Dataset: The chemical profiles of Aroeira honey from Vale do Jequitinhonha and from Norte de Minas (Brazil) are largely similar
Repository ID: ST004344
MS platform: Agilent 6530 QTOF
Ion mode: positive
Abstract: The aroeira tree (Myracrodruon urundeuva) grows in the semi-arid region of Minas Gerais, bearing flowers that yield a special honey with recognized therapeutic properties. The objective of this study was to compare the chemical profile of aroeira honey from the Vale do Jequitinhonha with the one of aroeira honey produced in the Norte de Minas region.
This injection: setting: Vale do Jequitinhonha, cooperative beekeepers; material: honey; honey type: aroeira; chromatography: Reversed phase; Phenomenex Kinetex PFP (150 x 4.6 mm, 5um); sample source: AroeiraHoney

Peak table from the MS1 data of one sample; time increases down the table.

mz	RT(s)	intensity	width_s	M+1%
153.132	718	1.0e3	7	-
281.170	718	9.9e2	11	-
149.094	718	9.4e2	10	-
123.115	719	1.4e3	8	-
133.049	719	1.2e3	10	-
207.100	719	1.1e3	10	-
124.038	719	9.3e2	5	-
335.139	719	3.4e3	6	35
121.028	719	2.6e3	30	-
120.080	719	2.0e3	8	-
130.066	719	1.2e3	7	-
399.161	719	9.4e2	4	-
308.088	720	2.0e3	25	-
257.117	720	1.9e3	3	-
241.089	720	1.7e3	4	-
122.125	720	1.5e3	9	-
313.176	720	1.3e3	15	-
391.283	720	1.2e3	11	-
281.042	720	1.1e3	8	-
111.089	720	1.0e3	8	-
105.033	720	9.9e2	10	-
445.796	720	2.8e3	129	-
273.130	720	1.4e3	2	-
476.214	720	1.2e3	3	-
367.128	720	1.1e3	11	-
473.823	720	1.1e3	5	-
263.123	720	9.6e2	13	-
155.037	720	9.3e2	3	-
275.123	720	9.3e2	5	-
158.153	721	3.8e3	17	-
313.125	721	2.8e3	6	-
450.241	721	2.1e3	5	-
207.137	721	1.4e3	3	-
261.042	721	1.1e3	10	-
130.028	721	1.1e3	11	-
353.242	721	2.5e3	5	-
161.059	721	1.8e3	12	-
223.133	721	1.7e3	8	-
287.143	721	1.6e3	6	-
114.091	721	1.5e3	29	-
352.096	721	1.3e3	16	-
441.803	721	1.2e3	7	-
264.173	721	1.2e3	4	-
399.166	721	9.3e2	7	-
369.060	722	2.0e3	27	-
170.152	722	1.7e3	2	-
158.190	722	1.6e3	5	-
223.130	722	1.4e3	7	-
265.023	722	1.2e3	14	-
379.199	722	1.1e3	6	-
334.164	722	1.1e3	5	-
361.145	722	1.0e3	3	-
371.162	722	9.5e2	3	-
355.128	722	3.2e3	5	27
319.115	722	1.8e3	8	-
118.065	722	1.5e3	9	-
126.967	722	1.3e3	13	-
127.039	723	1.9e3	6	-
143.959	724	2.7e3	6	-
111.010	724	2.4e3	7	-
184.985	724	2.3e3	5	-
112.006	724	1.4e3	7	-
142.963	725	1.7e3	5	-
145.955	725	1.3e3	6	-
216.980	725	1.2e3	6	-
313.130	726	1.0e3	4	-
371.167	726	1.0e3	4	-
159.084	726	1.7e3	5	-
141.091	726	1.4e3	7	-
182.962	726	1.4e3	4	-
167.107	726	1.2e3	10	-
109.077	726	1.1e3	4	-
126.989	726	9.3e2	5	-
227.060	727	1.2e3	3	-
151.036	727	2.5e3	6	-
155.107	727	1.6e3	6	-
115.958	727	1.6e3	4	-
137.132	727	1.4e3	4	-
209.116	727	1.4e3	12	-
128.143	727	1.2e3	5	-
103.076	727	1.2e3	4	-
330.125	728	1.5e3	5	-
345.151	728	1.2e3	4	-
137.060	728	9.9e2	5	-
113.964	729	2.7e3	3	-
